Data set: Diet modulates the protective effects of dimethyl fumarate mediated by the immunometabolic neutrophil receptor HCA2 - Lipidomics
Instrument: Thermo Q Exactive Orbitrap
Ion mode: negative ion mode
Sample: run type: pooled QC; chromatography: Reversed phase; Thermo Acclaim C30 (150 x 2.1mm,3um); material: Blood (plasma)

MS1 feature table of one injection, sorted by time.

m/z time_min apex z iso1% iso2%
605.8897 5.74 3.1e4 - - -
588.4317 5.74 3.1e4 - - -
872.4957 5.77 3.4e5 1 58 17
940.4836 5.77 3.3e5 1 46 18
1008.4708 5.77 2.6e5 1 41 18
1076.4577 5.77 1.4e5 1 61 42
821.4983 5.77 1.3e5 1 51 -
794.4796 5.77 1.2e5 1 51 55
930.4565 5.77 7.5e4 1 49 36
998.4436 5.77 7.2e4 - - -
1031.4421 5.77 5.8e4 - - -
1125.4874 5.77 5.2e4 - - -
864.4660 5.77 3.0e4 - - -
694.4683 5.80 2.8e5 1 38 10
803.5332 5.80 1.0e5 - - -
751.9222 5.80 6.3e4 - - -
510.8825 5.80 6.1e4 - - -
862.4684 5.80 4.8e4 - - -
429.1513 5.80 4.1e4 - - -
466.9394 5.80 3.4e4 - - -
497.1396 5.80 3.0e4 - - -
520.9112 5.82 1.6e5 1 12 -
634.4472 5.82 1.1e5 1 28 -
602.9153 5.82 8.9e4 - - -
615.9470 5.82 8.4e4 1 20 -
368.2425 5.82 6.7e4 - - -
578.8707 5.82 6.5e4 - - -
283.2647 5.82 6.4e4 1 14 -
646.8586 5.82 6.1e4 - - -
351.2522 5.82 5.9e4 1 25 -
670.9029 5.82 5.2e4 - - -
409.1377 5.82 5.0e4 - - -
378.1539 5.82 4.9e4 - - -
1065.4341 5.82 4.9e4 - - -
827.1667 5.82 4.5e4 - - -
555.2151 5.82 4.1e4 - - -
592.8856 5.82 4.0e4 - - -
725.4949 5.82 3.6e4 - - -
895.1539 5.82 3.5e4 - - -
487.2276 5.82 3.3e4 - - -
677.4364 5.82 3.2e4 - - -
580.8681 5.82 3.0e4 - - -
657.9354 5.82 2.9e4 - - -
762.4563 5.82 2.9e4 - - -
1342.7511 5.85 2.2e5 1 69 27
588.8994 5.85 1.7e5 - - -
656.8870 5.85 1.2e5 - - -
683.9344 5.85 7.5e4 - - -
657.5004 5.85 7.0e4 - - -
650.4420 5.85 6.5e4 1 43 -
534.9271 5.85 6.4e4 - - -
590.4209 5.85 6.4e4 1 36 -
452.9241 5.85 6.2e4 - - -
1410.7417 5.85 5.1e4 1 55 -
793.4826 5.85 4.3e4 - - -
997.4448 5.85 3.2e4 - - -
793.9099 5.85 3.1e4 - - -
413.2230 5.85 3.1e4 - - -
871.4260 5.85 2.9e4 - - -
717.5217 5.88 1.3e5 1 41 -
412.1930 5.88 3.8e4 - - -
383.1905 5.91 3.5e4 - - -
624.4275 5.96 1.3e5 1 40 9
971.6301 5.96 6.1e4 1 54 20
564.4056 5.98 1.1e5 1 34 -
720.4853 5.98 3.4e4 1 44 -
1368.7682 6.07 5.1e4 1 75 35
1243.7467 6.09 1.1e5 1 79 66
602.4482 6.09 1.1e5 1 38 -
1205.7558 6.09 8.4e4 1 90 33
536.3897 6.09 3.6e4 - - -
1321.7644 6.09 3.2e4 1 63 -
655.4240 6.11 3.8e5 1 41 10
1253.7755 6.11 9.6e4 1 91 41
1270.7664 6.11 6.7e4 1 83 45
594.3948 6.11 2.9e4 1 37 -
709.4347 6.11 2.9e4 1 36 -
560.4370 6.14 1.7e5 1 37 -
590.4478 6.14 7.8e4 1 37 -
469.7823 6.14 3.2e4 - - -
842.5581 6.16 3.5e4 1 55 -
746.5010 6.18 1.2e5 1 44 11
780.5483 6.21 9.3e4 1 52 20
686.4788 6.21 2.9e4 1 42 -
817.5058 6.23 3.5e4 1 57 -
579.3923 6.25 6.2e4 1 39 -
645.5002 6.25 3.3e4 1 43 -
705.5209 6.28 5.2e4 1 43 -
753.4587 6.28 4.3e4 1 49 -
604.4639 6.30 2.5e5 1 40 7
1004.1912 6.30 5.7e4 1 67 47
977.1724 6.30 3.1e4 1 95 82
1135.7125 6.32 1.9e5 1 71 30
724.8746 6.32 6.8e4 - - -
750.5381 6.36 1.4e5 1 46 13
779.4741 6.36 3.6e4 1 54 -
740.5117 6.36 3.6e4 1 60 38
704.5341 6.38 1.2e5 1 40 -
607.4235 6.38 4.2e4 1 40 -
1534.8507 6.41 6.8e4 1 97 43
